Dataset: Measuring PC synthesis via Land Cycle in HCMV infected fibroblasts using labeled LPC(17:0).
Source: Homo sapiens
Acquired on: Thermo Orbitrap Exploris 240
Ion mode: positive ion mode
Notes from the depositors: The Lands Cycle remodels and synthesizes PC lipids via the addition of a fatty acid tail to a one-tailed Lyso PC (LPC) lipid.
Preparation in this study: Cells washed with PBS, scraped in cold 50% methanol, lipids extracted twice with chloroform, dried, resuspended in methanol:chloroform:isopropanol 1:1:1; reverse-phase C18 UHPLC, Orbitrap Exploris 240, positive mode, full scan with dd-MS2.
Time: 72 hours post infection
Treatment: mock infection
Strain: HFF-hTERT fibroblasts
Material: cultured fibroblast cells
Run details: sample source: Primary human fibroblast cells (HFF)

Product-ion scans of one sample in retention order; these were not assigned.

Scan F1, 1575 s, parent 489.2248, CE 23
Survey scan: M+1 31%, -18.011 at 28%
93.995 60, 109.064 71, 211.820 82, 331.399 67, 362.386 64, 489.225 999

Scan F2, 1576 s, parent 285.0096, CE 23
52.081 999, 109.926 842, 124.165 858, 128.071 758

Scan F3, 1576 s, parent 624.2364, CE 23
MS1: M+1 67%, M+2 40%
67.213 845, 70.663 844, 76.622 879, 83.847 967, 104.720 774, 121.360 999, 263.447 879, 385.539 874, 499.704 926, 577.043 884

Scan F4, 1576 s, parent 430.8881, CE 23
79.065 378, 109.033 308, 130.912 272, 220.134 298, 241.753 273, 258.242 289, 285.049 350, 360.028 344, 361.026 999, 398.802 319

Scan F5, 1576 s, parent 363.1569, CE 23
89.952 179, 115.906 182, 129.950 234, 193.245 210, 201.206 185, 233.054 368, 311.841 183, 320.806 201, 363.158 999

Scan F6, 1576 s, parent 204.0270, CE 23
56.045 121, 88.978 163, 198.891 125, 204.027 999

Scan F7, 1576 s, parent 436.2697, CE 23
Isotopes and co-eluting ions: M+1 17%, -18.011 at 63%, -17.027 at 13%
173.938 823, 206.229 877, 298.781 969, 372.448 821, 373.736 999

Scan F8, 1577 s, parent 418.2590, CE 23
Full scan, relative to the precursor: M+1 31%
56.024 778, 68.936 954, 134.884 840, 142.997 839, 268.714 999, 353.260 779, 381.154 829, 415.020 822

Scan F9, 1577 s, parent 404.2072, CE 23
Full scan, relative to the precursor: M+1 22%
142.188 844, 176.083 895, 276.311 853, 318.117 999, 337.795 971

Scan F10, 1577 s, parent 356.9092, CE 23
64.967 744, 73.047 777, 83.932 649, 91.057 999, 169.054 750, 194.248 620, 226.889 656, 233.751 780, 287.007 955, 316.265 666

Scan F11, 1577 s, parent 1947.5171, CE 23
160.166 919, 175.722 999, 258.043 797, 410.610 847, 411.485 820, 444.165 817, 496.848 849

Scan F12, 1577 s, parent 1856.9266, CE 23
216.722 999, 237.947 995, 244.269 989, 253.566 883, 261.927 967, 368.887 909

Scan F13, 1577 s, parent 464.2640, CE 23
53.965 957, 75.099 999, 98.888 832, 224.128 842, 237.097 936, 244.157 965, 336.380 850

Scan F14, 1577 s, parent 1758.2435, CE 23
155.162 797, 159.344 880, 163.199 916, 202.961 999, 229.328 818, 485.804 832, 509.205 830, 556.472 883, 625.989 853, 703.250 952, 735.491 975, 1130.955 896, 1312.906 905

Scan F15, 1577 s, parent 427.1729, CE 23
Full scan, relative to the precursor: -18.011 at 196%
95.962 133, 106.009 136, 109.898 123, 182.126 133, 247.984 125, 427.172 999

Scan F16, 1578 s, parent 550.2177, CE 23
90.926 888, 102.077 972, 253.971 915, 255.113 999, 361.262 931

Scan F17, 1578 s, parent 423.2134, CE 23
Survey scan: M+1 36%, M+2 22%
137.156 60, 151.911 58, 159.948 62, 161.952 57, 217.797 60, 233.847 63, 320.966 56, 364.237 60, 417.300 64, 423.215 999

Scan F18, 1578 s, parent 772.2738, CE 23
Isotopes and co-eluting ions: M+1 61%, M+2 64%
80.948 719, 107.967 999, 178.167 708, 399.817 672, 461.676 694

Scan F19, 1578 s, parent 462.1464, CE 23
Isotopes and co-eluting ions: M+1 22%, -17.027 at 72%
69.068 776, 77.068 999, 274.296 800, 317.332 753

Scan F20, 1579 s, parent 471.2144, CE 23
85.913 140, 87.106 132, 93.042 143, 230.733 143, 333.077 148, 364.122 147, 465.405 154, 471.215 999

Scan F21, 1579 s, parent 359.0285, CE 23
53.204 895, 56.613 999, 59.038 754, 74.108 926, 74.184 777, 83.723 739, 85.522 931, 93.189 852, 101.723 777, 122.778 782, 142.567 851, 195.727 847, 201.492 797, 320.401 794

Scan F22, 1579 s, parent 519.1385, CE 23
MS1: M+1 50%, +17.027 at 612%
63.095 761, 100.903 817, 117.902 689, 169.988 749, 185.783 794, 202.012 709, 212.793 725, 222.129 737, 281.048 802, 299.061 999, 425.736 780, 493.958 863

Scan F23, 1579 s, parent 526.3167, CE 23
85.017 789, 92.919 799, 138.060 999, 150.007 811

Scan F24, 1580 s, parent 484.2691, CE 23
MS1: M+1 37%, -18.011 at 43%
78.058 263, 154.926 278, 352.748 265, 370.809 222, 386.232 303, 402.398 250, 434.104 237, 435.534 258, 484.275 999

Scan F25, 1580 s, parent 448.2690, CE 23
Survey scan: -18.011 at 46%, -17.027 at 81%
53.981 830, 68.063 807, 78.963 949, 142.863 999, 327.162 751

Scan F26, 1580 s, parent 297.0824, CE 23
125.978 897, 148.825 945, 152.039 999, 162.800 933, 266.299 988

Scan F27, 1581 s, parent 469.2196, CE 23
51.893 154, 58.453 177, 76.860 148, 99.612 128, 103.236 154, 120.726 146, 122.235 165, 125.777 156, 137.902 142, 169.568 166, 187.557 158, 373.963 147, 469.220 999

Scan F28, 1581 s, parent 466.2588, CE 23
198.904 951, 213.158 884, 331.032 985, 449.494 999

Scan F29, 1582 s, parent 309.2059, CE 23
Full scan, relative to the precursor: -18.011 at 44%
52.568 865, 55.444 939, 57.152 795, 60.290 758, 65.064 761, 82.555 806, 121.532 817, 128.506 945, 164.755 910, 197.558 999

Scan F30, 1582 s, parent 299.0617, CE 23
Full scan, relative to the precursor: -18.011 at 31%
203.085 999, 206.115 200, 225.127 233, 269.866 171, 281.051 224, 299.063 258

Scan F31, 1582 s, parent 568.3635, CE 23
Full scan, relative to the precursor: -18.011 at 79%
87.087 824, 180.067 795, 214.162 825, 240.998 974, 290.758 999, 351.089 848, 484.148 917

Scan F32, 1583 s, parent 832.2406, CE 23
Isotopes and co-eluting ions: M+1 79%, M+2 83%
107.967 103, 133.881 73, 148.895 64, 202.089 101, 221.085 152, 225.043 106, 239.095 107, 277.222 64, 281.052 154, 299.062 340, 355.070 999, 359.029 93, 415.038 137, 429.090 134, 503.105 87, 540.293 73

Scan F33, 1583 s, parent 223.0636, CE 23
80.005 134, 98.981 152, 131.062 135, 150.031 139, 223.064 999

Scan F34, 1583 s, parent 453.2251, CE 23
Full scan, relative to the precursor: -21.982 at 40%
80.064 128, 176.798 122, 198.120 129, 287.072 118, 379.048 150, 453.224 999

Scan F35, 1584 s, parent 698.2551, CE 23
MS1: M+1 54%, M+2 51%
79.063 418, 239.095 569, 295.103 999, 369.123 599

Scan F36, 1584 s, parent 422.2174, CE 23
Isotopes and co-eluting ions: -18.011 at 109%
138.055 935, 218.785 934, 221.919 935, 281.874 999, 356.075 858, 389.984 871, 391.903 916

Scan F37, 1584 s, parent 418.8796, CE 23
67.054 781, 117.916 999, 195.067 752, 205.259 843, 214.234 704, 275.141 730, 300.164 796, 373.010 808

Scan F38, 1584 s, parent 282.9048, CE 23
57.935 893, 74.066 943, 163.169 882, 164.833 900, 174.976 999, 197.116 857, 268.811 869

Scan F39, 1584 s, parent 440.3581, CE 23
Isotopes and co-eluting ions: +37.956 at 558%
59.064 803, 174.147 923, 246.294 860, 248.203 937, 333.959 842, 342.822 999, 411.057 820

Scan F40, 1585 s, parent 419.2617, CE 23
56.058 778, 57.079 868, 59.019 883, 65.992 708, 104.118 777, 143.980 777, 163.927 999, 175.053 744, 177.821 902, 178.212 869, 322.951 971

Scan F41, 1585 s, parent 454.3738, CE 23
59.061 949, 66.050 956, 117.982 999, 299.181 897, 307.811 954

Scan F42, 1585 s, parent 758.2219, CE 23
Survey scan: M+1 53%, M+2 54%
149.045 97, 167.056 104, 184.074 63, 221.085 105, 225.044 72, 239.095 163, 281.051 282, 295.104 37, 299.062 999, 341.016 57, 355.070 348, 359.029 351, 415.036 349, 429.089 451, 503.108 421, 714.938 37, 727.812 40, 730.985 36, 758.222 66

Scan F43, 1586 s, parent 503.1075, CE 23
92.116 169, 167.056 219, 278.803 163, 281.051 224, 299.062 999, 359.028 218, 415.037 558, 447.237 136

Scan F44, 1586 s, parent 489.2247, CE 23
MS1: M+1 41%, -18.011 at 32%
79.099 28, 83.099 27, 88.088 30, 155.010 27, 305.788 28, 418.995 40, 476.414 30, 489.225 999

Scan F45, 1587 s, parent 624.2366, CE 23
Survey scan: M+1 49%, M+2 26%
66.325 569, 74.653 512, 88.978 524, 91.958 563, 101.618 491, 154.264 445, 178.358 628, 202.089 999

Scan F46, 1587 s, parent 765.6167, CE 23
144.930 156, 169.939 177, 184.073 999, 243.036 173, 268.930 163, 350.080 171

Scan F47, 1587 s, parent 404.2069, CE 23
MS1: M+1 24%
55.922 954, 61.979 773, 95.054 959, 212.207 999, 243.124 775

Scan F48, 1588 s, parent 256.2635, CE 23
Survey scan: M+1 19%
256.263 999

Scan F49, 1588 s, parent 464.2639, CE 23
66.964 999, 68.898 693, 78.946 825, 79.918 897, 112.880 767, 455.883 792

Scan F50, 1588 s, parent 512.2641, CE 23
67.052 587, 95.032 639, 150.039 700, 217.228 760, 327.201 999

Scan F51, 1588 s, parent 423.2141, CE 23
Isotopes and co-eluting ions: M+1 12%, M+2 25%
52.969 30, 60.898 27, 112.984 27, 115.119 27, 124.983 28, 193.834 26, 378.727 25, 423.214 999
